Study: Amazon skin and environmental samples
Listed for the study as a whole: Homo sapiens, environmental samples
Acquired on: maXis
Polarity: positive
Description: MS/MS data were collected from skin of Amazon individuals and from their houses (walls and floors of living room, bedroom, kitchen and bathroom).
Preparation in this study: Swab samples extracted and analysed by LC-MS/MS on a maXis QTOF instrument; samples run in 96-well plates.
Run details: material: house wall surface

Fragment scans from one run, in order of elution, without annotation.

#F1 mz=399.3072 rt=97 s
399.305;100 | 299.161;51 | 225.110;39 | 239.093;38 | 189.056;31 | 223.091;31 | 184.112;26 | 180.092;24 | 213.080;24 | 207.055;23 | 197.084;21 | 212.066;21 | 91.038;20 | 214.068;20

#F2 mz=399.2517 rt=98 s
239.132;100 | 183.100;98 | 223.097;88 | 199.095;80 | 239.089;78 | 399.247;78 | 211.095;66 | 299.164;66 | 225.112;63 | 231.023;57 | 191.043;56 | 227.087;54 | 308.165;48 | 197.044;46

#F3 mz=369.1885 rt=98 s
209.081;100 | 183.101;64 | 211.094;33 | 181.086;31 | 367.210;25 | 238.129;24 | 184.098;23 | 151.112;23 | 223.097;22 | 179.107;22 | 211.067;22 | 207.107;22 | 171.066;22 | 166.072;21

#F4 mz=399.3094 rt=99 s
399.305;100 | 223.095;45 | 225.113;44 | 183.097;42 | 199.075;37 | 207.064;25 | 299.161;25 | 300.160;24 | 334.087;21 | 352.114;19 | 211.094;19 | 241.105;17 | 241.151;17 | 196.986;17

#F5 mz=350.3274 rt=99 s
151.098;100 | 333.304;91 | 183.100;80 | 175.075;72 | 334.229;53 | 343.174;51 | 332.182;49 | 161.061;48 | 178.087;47 | 278.972;46 | 299.085;46 | 231.083;45 | 259.063;45 | 195.060;44

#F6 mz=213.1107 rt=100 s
99.046;100 | 197.086;87 | 213.109;80 | 201.179;62 | 195.118;57 | 167.105;54 | 151.115;52 | 173.090;52 | 177.165;51 | 153.092;48 | 165.095;48 | 197.124;48 | 140.044;47 | 194.090;47

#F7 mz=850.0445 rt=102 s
808.001;100 | 568.050;28 | 388.159;25 | 232.075;23 | 251.090;23 | 808.172;23 | 543.955;20 | 245.032;19 | 234.967;18 | 238.950;18 | 320.913;18 | 246.924;18 | 298.130;17 | 465.971;17

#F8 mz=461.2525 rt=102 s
183.101;100 | 301.142;53 | 299.146;31 | 283.101;22 | 427.142;21 | 302.141;19 | 214.100;19 | 286.113;19 | 283.141;18 | 195.071;18 | 413.145;18 | 184.098;18 | 285.139;18 | 223.037;17

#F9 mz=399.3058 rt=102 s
399.309;100 | 223.096;39 | 225.111;39 | 239.095;33 | 101.096;25 | 183.097;25 | 210.058;24 | 241.140;24 | 221.076;23 | 239.134;23 | 268.104;22 | 241.105;21 | 133.101;20 | 192.078;20

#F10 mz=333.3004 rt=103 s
151.098;100 | 183.099;26 | 177.054;24 | 171.092;23 | 199.022;23 | 208.066;22 | 114.139;21 | 249.106;21 | 118.035;20 | 158.052;20 | 297.143;20 | 194.085;19 | 219.103;19 | 214.109;19

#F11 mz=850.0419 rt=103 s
808.001;100 | 850.047;52 | 809.011;45 | 471.964;26 | 267.998;24 | 809.991;23 | 359.939;22 | 379.009;20 | 675.988;20 | 461.062;18 | 125.097;17 | 235.971;17 | 413.073;16 | 664.135;16

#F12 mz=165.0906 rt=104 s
165.089;100 | 160.993;45 | 124.087;37 | 146.060;32 | 141.980;28 | 107.089;27 | 132.032;27 | 125.023;25 | 130.967;23 | 144.046;22 | 149.093;22 | 125.059;21 | 125.956;20 | 135.069;20

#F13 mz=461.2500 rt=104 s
301.140;100 | 214.053;19 | 183.099;18 | 302.141;18 | 305.136;16 | 181.085;15 | 285.105;14 | 227.066;13 | 183.061;13 | 338.121;13 | 459.113;12 | 225.123;12 | 241.139;12 | 331.143;12

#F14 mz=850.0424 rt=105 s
807.993;100 | 850.038;39 | 675.984;27 | 689.069;22 | 228.906;21 | 586.097;20 | 809.002;20 | 299.920;19 | 451.056;19 | 541.937;19 | 523.948;19 | 334.014;18 | 586.626;18 | 288.006;18

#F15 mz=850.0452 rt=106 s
807.998;100 | 850.044;41 | 269.100;27 | 331.052;23 | 345.849;22 | 524.576;22 | 319.928;21 | 675.990;21 | 246.918;20 | 689.209;20 | 226.907;18 | 519.049;18 | 405.055;18 | 245.941;17

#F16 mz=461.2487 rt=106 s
301.143;100 | 183.099;93 | 209.077;26 | 271.089;23 | 275.137;22 | 234.958;21 | 291.166;21 | 188.074;21 | 155.040;20 | 99.078;19 | 256.114;19 | 364.149;19 | 81.072;18 | 230.033;18

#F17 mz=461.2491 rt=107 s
183.098;100 | 301.140;51 | 302.145;30 | 220.072;20 | 311.057;20 | 342.136;19 | 323.160;17 | 285.102;17 | 177.062;17 | 245.063;17 | 153.091;16 | 303.128;16 | 195.215;15 | 293.055;15

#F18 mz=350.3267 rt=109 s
333.300;100 | 152.100;55 | 183.097;55 | 269.145;44 | 186.974;42 | 180.090;39 | 208.095;39 | 159.104;38 | 209.079;38 | 133.096;37 | 224.917;37 | 151.093;36 | 335.280;36 | 123.079;36

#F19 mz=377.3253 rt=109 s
377.328;100 | 216.080;46 | 144.082;41 | 89.059;39 | 216.059;38 | 195.122;36 | 223.090;36 | 234.154;36 | 217.112;35 | 357.134;35 | 216.102;34 | 221.082;34 | 219.144;34 | 330.188;34

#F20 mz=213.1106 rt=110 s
151.041;100 | 213.108;93 | 125.059;86 | 135.080;79 | 195.103;59 | 96.085;52 | 174.072;52 | 195.062;52 | 137.098;50 | 110.035;49 | 204.119;48 | 130.087;47 | 145.911;47 | 95.086;46

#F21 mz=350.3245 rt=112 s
151.096;100 | 333.300;96 | 251.087;80 | 166.067;60 | 181.076;57 | 183.098;57 | 157.087;51 | 111.080;49 | 248.084;49 | 335.306;49 | 95.053;48 | 193.085;48 | 339.142;48 | 170.082;46

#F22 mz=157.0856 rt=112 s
157.084;100 | 111.077;52 | 139.073;49 | 141.093;43 | 97.064;32 | 139.111;22 | 115.077;20 | 83.087;18 | 97.028;16 | 154.973;13 | 96.091;12 | 100.996;12 | 121.104;11 | 112.967;11

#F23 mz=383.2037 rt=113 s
223.093;100 | 183.098;70 | 224.101;51 | 225.109;39 | 226.113;24 | 139.037;22 | 140.047;20 | 346.145;18 | 312.148;17 | 144.079;17 | 209.115;16 | 193.085;16 | 196.997;16 | 279.118;16

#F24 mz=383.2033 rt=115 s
225.107;100 | 183.100;98 | 223.094;84 | 184.096;44 | 213.074;43 | 221.082;39 | 199.096;36 | 209.077;34 | 211.095;32 | 181.085;31 | 301.307;27 | 320.671;27 | 145.104;26 | 187.031;25

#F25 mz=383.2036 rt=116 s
225.110;100 | 223.094;86 | 183.100;85 | 239.124;23 | 224.098;23 | 295.192;19 | 179.073;19 | 199.089;17 | 292.092;17 | 165.092;17 | 207.100;17 | 219.047;17 | 237.067;16 | 301.107;16

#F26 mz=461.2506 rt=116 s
183.097;100 | 301.143;41 | 184.103;34 | 223.114;21 | 181.084;18 | 303.056;16 | 379.191;16 | 300.153;14 | 305.144;14 | 305.177;14 | 395.759;14 | 227.035;14 | 291.081;14 | 242.078;14

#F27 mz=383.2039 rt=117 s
225.108;100 | 223.095;63 | 183.101;54 | 223.052;24 | 223.131;18 | 225.073;15 | 209.082;15 | 125.101;13 | 296.132;13 | 215.090;12 | 181.053;12 | 201.091;12 | 242.914;12 | 362.130;11

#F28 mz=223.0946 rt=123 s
223.097;100 | 183.094;37 | 135.120;22 | 193.074;22 | 213.127;21 | 193.035;21 | 109.102;20 | 209.077;20 | 147.049;19 | 204.088;19 | 195.109;19 | 149.025;18 | 178.082;18 | 143.103;18

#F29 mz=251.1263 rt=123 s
251.127;100 | 235.126;29 | 173.098;28 | 151.111;27 | 103.045;26 | 87.044;23 | 127.047;20 | 176.066;20 | 186.075;20 | 91.030;19 | 125.094;19 | 193.060;19 | 181.057;19 | 132.959;18

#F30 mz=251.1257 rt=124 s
251.128;100 | 180.101;27 | 199.098;27 | 147.121;24 | 89.061;22 | 144.144;22 | 181.061;22 | 85.067;21 | 147.085;20 | 197.133;20 | 175.062;20 | 212.039;19 | 233.033;19 | 121.063;18

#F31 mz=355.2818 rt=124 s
355.281;100 | 183.099;33 | 197.078;19 | 195.063;14 | 143.103;11 | 181.083;11 | 195.101;11 | 218.036;9 | 184.101;7 | 147.114;7 | 199.120;7 | 234.081;7 | 276.107;7 | 253.107;7

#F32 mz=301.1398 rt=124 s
161.093;100 | 301.144;82 | 273.119;58 | 201.094;52 | 265.144;48 | 205.130;45 | 206.135;40 | 187.039;38 | 107.071;38 | 147.119;36 | 219.162;36 | 103.079;35 | 137.064;35 | 260.132;35

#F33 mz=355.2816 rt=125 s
355.283;100 | 183.099;42 | 197.079;33 | 195.064;24 | 181.084;16 | 196.069;15 | 197.116;11 | 277.135;9 | 175.078;8 | 245.041;8 | 156.104;8 | 149.095;8 | 259.130;8 | 262.098;8

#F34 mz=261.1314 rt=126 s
261.131;100 | 170.087;31 | 143.107;29 | 245.128;26 | 182.058;25 | 139.006;20 | 183.106;20 | 108.089;18 | 139.051;18 | 124.988;18 | 221.011;18 | 121.032;17 | 147.119;17 | 225.114;17

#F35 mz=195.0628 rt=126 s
195.060;100 | 149.096;50 | 135.046;38 | 166.061;32 | 139.084;30 | 135.083;29 | 154.129;29 | 100.038;28 | 102.948;28 | 154.071;27 | 177.096;26 | 154.091;23 | 155.038;23 | 110.008;23

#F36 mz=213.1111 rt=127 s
213.110;100 | 197.121;62 | 197.080;57 | 167.108;43 | 97.062;42 | 177.087;42 | 149.095;40 | 130.052;39 | 158.030;37 | 95.088;34 | 204.094;34 | 111.046;32 | 153.120;32 | 171.069;32

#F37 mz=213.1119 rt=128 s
213.110;100 | 195.103;28 | 197.113;27 | 109.102;27 | 177.085;22 | 153.090;21 | 195.168;21 | 197.078;20 | 177.059;19 | 177.133;19 | 194.123;18 | 167.075;18 | 163.040;18 | 180.032;18

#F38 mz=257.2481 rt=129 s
89.060;100 | 239.151;98 | 153.093;89 | 141.093;80 | 141.056;75 | 221.197;73 | 181.089;66 | 172.100;64 | 135.081;62 | 240.133;62 | 199.095;61 | 165.056;60 | 99.045;58 | 93.071;57

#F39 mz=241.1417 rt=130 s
241.142;100 | 207.139;30 | 99.045;26 | 223.132;26 | 147.118;25 | 189.129;24 | 225.146;22 | 143.103;21 | 187.077;17 | 145.096;17 | 209.071;17 | 115.077;16 | 225.114;16 | 124.087;15

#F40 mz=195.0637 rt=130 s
195.064;100 | 178.092;27 | 176.077;25 | 179.107;25 | 91.058;21 | 175.057;21 | 135.122;21 | 115.077;21 | 152.042;19 | 158.072;18 | 167.981;18 | 154.059;18 | 177.091;17 | 159.134;17

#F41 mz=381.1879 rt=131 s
223.096;100 | 225.110;82 | 181.084;50 | 183.100;32 | 209.080;24 | 275.087;22 | 381.185;20 | 205.082;20 | 184.106;19 | 225.078;18 | 283.165;17 | 221.085;17 | 195.063;17 | 203.075;16

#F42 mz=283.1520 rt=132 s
283.153;100 | 265.141;26 | 109.100;19 | 167.077;16 | 183.103;15 | 239.084;11 | 127.079;11 | 181.070;11 | 185.069;11 | 221.082;11 | 89.058;10 | 265.245;10 | 172.082;10 | 218.121;10

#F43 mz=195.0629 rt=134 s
195.061;100 | 159.799;32 | 183.042;30 | 107.052;27 | 121.104;27 | 123.112;27 | 177.092;26 | 138.049;25 | 155.068;25 | 131.038;25 | 135.078;24 | 153.963;24 | 93.073;24 | 179.032;23

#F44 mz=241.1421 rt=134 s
241.141;100 | 225.116;62 | 161.098;50 | 225.149;48 | 207.140;43 | 223.097;38 | 225.078;34 | 195.103;34 | 135.115;32 | 115.077;30 | 223.132;30 | 110.066;29 | 123.088;29 | 169.116;28

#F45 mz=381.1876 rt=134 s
223.095;100 | 225.111;44 | 221.081;29 | 209.078;28 | 177.001;24 | 181.082;24 | 183.098;24 | 125.092;19 | 195.062;19 | 363.319;19 | 107.083;18 | 199.093;18 | 300.696;18 | 225.066;16

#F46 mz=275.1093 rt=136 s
275.109;100 | 241.148;37 | 221.120;20 | 217.102;16 | 165.092;16 | 256.149;16 | 173.082;15 | 140.088;14 | 125.062;14 | 171.115;14 | 186.072;14 | 257.247;14 | 233.076;13 | 99.081;13

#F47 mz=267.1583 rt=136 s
267.156;100 | 249.148;24 | 209.118;17 | 191.109;17 | 223.117;12 | 189.129;11 | 189.152;11 | 221.125;11 | 214.132;10 | 139.053;10 | 177.056;10 | 225.046;10 | 95.085;9 | 199.081;9

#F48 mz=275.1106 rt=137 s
275.109;100 | 153.090;12 | 241.149;11 | 239.129;10 | 239.105;10 | 205.066;9 | 177.054;8 | 259.110;8 | 247.121;8 | 257.134;8 | 107.051;8 | 111.042;7 | 196.069;7 | 257.248;7

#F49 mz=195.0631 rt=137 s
195.065;100 | 179.069;24 | 97.064;22 | 123.044;19 | 132.045;19 | 139.079;17 | 177.093;17 | 126.057;16 | 81.070;15 | 149.132;15 | 151.078;15 | 107.084;14 | 178.133;14 | 97.992;14

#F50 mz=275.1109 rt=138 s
275.110;100 | 241.106;24 | 217.101;23 | 193.099;21 | 197.083;21 | 149.059;21 | 202.122;20 | 256.124;20 | 196.080;19 | 235.077;19 | 135.120;17 | 140.105;17 | 108.036;16 | 136.080;16

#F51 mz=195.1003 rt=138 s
195.101;100 | 85.065;26 | 103.012;22 | 107.050;22 | 162.063;22 | 123.081;20 | 179.067;20 | 109.966;20 | 154.118;19 | 133.101;18 | 154.051;18 | 177.090;18 | 160.040;18 | 89.059;17

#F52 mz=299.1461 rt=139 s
299.147;100 | 297.134;34 | 283.177;29 | 209.100;27 | 279.164;26 | 281.135;26 | 99.042;22 | 95.051;21 | 218.083;21 | 97.064;21 | 279.121;20 | 217.866;20 | 183.107;20 | 161.093;19

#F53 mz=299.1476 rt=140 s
299.148;100 | 257.244;45 | 183.100;33 | 283.166;31 | 258.248;29 | 250.064;27 | 270.141;25 | 199.098;24 | 277.106;24 | 95.050;23 | 99.044;23 | 219.105;23 | 275.264;23 | 251.087;22

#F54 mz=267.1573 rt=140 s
267.157;100 | 127.077;18 | 249.147;14 | 249.111;13 | 121.101;12 | 173.094;11 | 111.081;11 | 233.115;10 | 251.040;9 | 227.083;8 | 250.146;8 | 247.118;7 | 184.087;7 | 101.064;7

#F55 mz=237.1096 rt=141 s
237.112;100 | 99.082;60 | 159.081;37 | 191.142;37 | 97.064;36 | 124.078;36 | 155.080;36 | 179.073;35 | 227.027;33 | 183.139;32 | 195.132;31 | 159.104;30 | 184.106;29 | 121.065;28

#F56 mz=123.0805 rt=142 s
123.082;100 | 95.082;35 | 79.018;28 | 88.023;22 | 102.036;22 | 105.068;21 | 108.056;21 | 95.045;20 | 81.881;19 | 81.068;15

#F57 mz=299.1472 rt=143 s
299.146;100 | 297.133;66 | 257.246;57 | 183.097;47 | 95.086;43 | 232.018;34 | 251.089;33 | 147.046;33 | 201.075;33 | 239.238;33 | 283.170;33 | 241.105;32 | 276.018;32 | 139.072;31

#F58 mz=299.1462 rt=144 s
299.145;100 | 281.135;27 | 99.046;26 | 283.172;26 | 257.248;20 | 99.064;19 | 125.065;19 | 268.070;19 | 297.131;19 | 235.086;17 | 211.045;17 | 198.089;16 | 218.071;16 | 236.099;16

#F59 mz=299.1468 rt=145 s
299.146;100 | 284.173;48 | 281.134;43 | 265.142;40 | 149.095;39 | 257.071;39 | 280.129;35 | 283.176;32 | 297.171;32 | 180.106;30 | 206.048;30 | 95.050;29 | 141.086;29 | 193.129;29

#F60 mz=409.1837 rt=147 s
223.095;100 | 209.078;49 | 225.106;48 | 409.181;32 | 247.092;31 | 165.097;24 | 251.129;19 | 219.135;17 | 239.075;17 | 315.106;16 | 237.112;16 | 160.995;15 | 211.096;15 | 97.026;14

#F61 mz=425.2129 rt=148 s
291.087;100 | 223.095;88 | 139.038;43 | 225.111;41 | 123.044;37 | 292.091;33 | 165.055;22 | 169.048;11 | 207.063;10 | 224.099;9 | 273.069;9 | 225.069;9 | 209.076;9 | 241.106;8

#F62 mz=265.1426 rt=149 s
265.141;100 | 123.042;36 | 201.134;36 | 181.087;27 | 224.105;24 | 173.058;23 | 155.040;22 | 158.075;21 | 160.058;21 | 209.120;21 | 103.038;20 | 97.066;20 | 108.089;19 | 153.096;19

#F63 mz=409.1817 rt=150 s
223.093;100 | 209.079;81 | 225.110;55 | 211.094;28 | 409.181;26 | 251.129;24 | 237.105;18 | 170.061;17 | 227.099;16 | 224.097;16 | 253.108;16 | 155.114;15 | 225.082;14 | 377.806;14

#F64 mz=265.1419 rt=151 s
265.141;100 | 247.126;30 | 209.112;27 | 184.076;22 | 223.087;22 | 244.102;21 | 165.097;21 | 166.090;21 | 249.113;21 | 217.042;20 | 205.080;20 | 211.131;20 | 225.081;20 | 246.141;20

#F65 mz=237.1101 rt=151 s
237.108;100 | 219.097;42 | 133.103;36 | 124.036;21 | 199.095;20 | 205.035;20 | 227.108;20 | 164.079;20 | 195.095;19 | 220.090;19 | 230.066;19 | 203.108;18 | 221.124;18 | 207.072;18

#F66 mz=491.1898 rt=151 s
291.087;100 | 139.038;28 | 123.043;22 | 292.084;21 | 267.158;18 | 251.125;17 | 279.121;17 | 225.116;15 | 293.134;14 | 293.101;13 | 263.091;12 | 140.040;12 | 247.092;11 | 165.057;11

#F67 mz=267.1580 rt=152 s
267.156;100 | 209.117;18 | 249.156;12 | 191.107;11 | 251.161;11 | 175.083;11 | 231.132;10 | 179.062;9 | 145.069;9 | 189.127;9 | 251.126;9 | 125.058;9 | 245.218;9 | 262.082;9

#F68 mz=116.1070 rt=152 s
116.108;100 | 97.971;25

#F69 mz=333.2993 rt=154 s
151.096;100 | 333.295;87 | 137.058;60 | 195.046;47 | 99.050;46 | 263.129;44 | 98.917;41 | 123.070;41 | 125.030;38 | 156.029;37 | 187.093;37 | 261.039;36 | 101.058;35 | 149.065;35

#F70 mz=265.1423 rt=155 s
265.141;100 | 249.147;41 | 163.111;29 | 221.156;26 | 231.022;26 | 202.130;22 | 235.052;22 | 121.959;21 | 181.052;19 | 171.061;18 | 191.112;18 | 107.048;18 | 208.132;18 | 229.129;17

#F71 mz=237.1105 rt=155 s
237.108;100 | 109.100;40 | 176.118;35 | 201.089;34 | 231.054;32 | 133.108;31 | 208.098;31 | 219.102;29 | 148.087;28 | 220.107;27 | 200.050;25 | 139.112;25 | 151.110;25 | 149.052;24

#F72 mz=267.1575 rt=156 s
267.156;100 | 209.117;13 | 265.139;12 | 231.139;9 | 167.106;9 | 233.149;8 | 127.047;8 | 221.116;7 | 173.096;7 | 232.147;7 | 149.025;7 | 195.093;6 | 216.085;6 | 124.087;6

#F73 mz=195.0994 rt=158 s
195.097;100 | 125.059;40 | 151.038;31 | 110.010;28 | 120.054;27 | 136.080;24 | 154.076;22 | 152.117;22 | 155.057;22 | 186.075;22 | 97.028;21 | 162.031;21 | 178.084;21 | 160.038;21

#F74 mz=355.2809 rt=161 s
355.283;100 | 193.082;16 | 237.118;15 | 209.114;12 | 97.066;11 | 197.084;11 | 111.118;11 | 198.086;11 | 353.165;10 | 313.196;10 | 196.096;10 | 267.143;10 | 231.080;10 | 193.057;10

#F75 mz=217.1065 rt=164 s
199.099;100 | 181.092;75 | 181.123;72 | 111.076;70 | 199.129;53 | 217.105;50 | 135.115;44 | 85.027;43 | 172.129;42 | 97.066;42 | 125.101;41 | 163.072;40 | 158.079;39 | 170.069;39

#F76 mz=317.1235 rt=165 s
194.057;100 | 209.080;95 | 227.088;90 | 281.097;88 | 197.080;87 | 167.072;79 | 299.114;56 | 251.092;54 | 182.055;48 | 221.084;46 | 229.115;41 | 261.156;41 | 139.993;40 | 181.051;40

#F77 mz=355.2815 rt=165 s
355.280;100 | 163.038;32 | 197.117;18 | 353.206;17 | 195.097;16 | 193.079;14 | 225.078;13 | 259.136;13 | 281.086;12 | 125.063;11 | 189.100;11 | 223.058;11 | 222.126;11 | 169.084;11

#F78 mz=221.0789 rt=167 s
221.080;100 | 190.064;35 | 175.115;21 | 178.067;20 | 122.062;20 | 180.069;20 | 161.093;20 | 184.102;20 | 195.126;19 | 204.137;19 | 202.088;19 | 187.098;19 | 195.034;19 | 162.094;18

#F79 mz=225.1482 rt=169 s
225.151;100 | 207.137;69 | 167.069;63 | 143.104;60 | 149.097;57 | 119.085;54 | 209.079;51 | 99.045;50 | 207.103;50 | 167.106;48 | 139.071;46 | 95.047;46 | 107.084;45 | 181.052;42

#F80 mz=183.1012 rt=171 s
183.100;100 | 165.091;31 | 123.082;29 | 156.136;27 | 154.062;27 | 137.098;26 | 123.045;26 | 165.128;25 | 170.058;24 | 121.101;23 | 125.059;23 | 95.085;20 | 167.104;20 | 153.055;20

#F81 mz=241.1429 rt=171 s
241.141;100 | 207.137;64 | 205.121;62 | 123.080;60 | 165.090;56 | 223.133;48 | 109.063;44 | 207.102;43 | 95.051;43 | 143.105;43 | 125.095;33 | 99.043;33 | 139.075;31 | 127.114;30

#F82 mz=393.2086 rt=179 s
393.210;100 | 209.079;12 | 113.132;3 | 153.051;3 | 165.087;3 | 221.078;2 | 210.116;2 | 267.030;2 | 337.157;2 | 223.090;2 | 391.215;2 | 205.082;2 | 172.141;2 | 202.093;2

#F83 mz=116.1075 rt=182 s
116.107;100 | 100.085;9

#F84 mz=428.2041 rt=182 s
184.073;100 | 428.204;77 | 265.142;13 | 167.105;9 | 145.050;7 | 172.101;7 | 225.111;7 | 104.106;7 | 185.076;7 | 171.061;5 | 254.101;5 | 223.099;5 | 409.216;5 | 193.088;4

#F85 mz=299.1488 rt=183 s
299.146;100 | 203.069;100 | 245.121;88 | 281.170;74 | 99.044;73 | 297.170;72 | 123.081;69 | 149.060;68 | 191.102;61 | 227.101;61 | 181.088;56 | 225.088;55 | 263.131;55 | 95.086;54

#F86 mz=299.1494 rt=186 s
299.146;100 | 297.167;86 | 107.050;82 | 281.143;69 | 183.102;64 | 257.249;62 | 137.096;57 | 187.078;56 | 157.087;55 | 149.095;53 | 281.176;52 | 263.167;45 | 159.116;45 | 283.152;44

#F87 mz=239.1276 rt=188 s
239.125;100 | 99.045;81 | 141.093;70 | 223.136;70 | 221.115;65 | 193.123;58 | 222.116;57 | 125.096;46 | 121.102;44 | 205.125;44 | 161.096;39 | 221.152;38 | 165.089;36 | 179.107;36

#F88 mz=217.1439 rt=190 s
217.145;100 | 155.070;28 | 173.082;26 | 189.093;25 | 199.094;24 | 201.112;14 | 109.100;13 | 111.043;13 | 172.076;13 | 157.061;12 | 157.088;12 | 174.071;12 | 201.091;12 | 97.103;11

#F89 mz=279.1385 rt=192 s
279.135;100 | 149.025;83 | 211.074;32 | 245.148;25 | 107.052;18 | 226.092;18 | 165.125;17 | 143.109;16 | 150.028;16 | 173.100;16 | 205.085;16 | 225.089;16 | 171.073;15 | 125.059;15

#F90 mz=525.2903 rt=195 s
525.287;100 | 267.158;98 | 281.137;50 | 307.111;33 | 265.139;30 | 283.151;27 | 181.050;22 | 238.079;15 | 237.111;15 | 219.103;15 | 282.139;11 | 268.162;11 | 137.056;9 | 227.129;9

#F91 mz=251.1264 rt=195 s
251.128;100 | 123.080;32 | 209.115;25 | 135.083;24 | 233.116;24 | 175.111;23 | 93.070;20 | 217.124;19 | 233.154;18 | 215.142;17 | 147.080;17 | 153.098;17 | 95.051;17 | 85.067;16
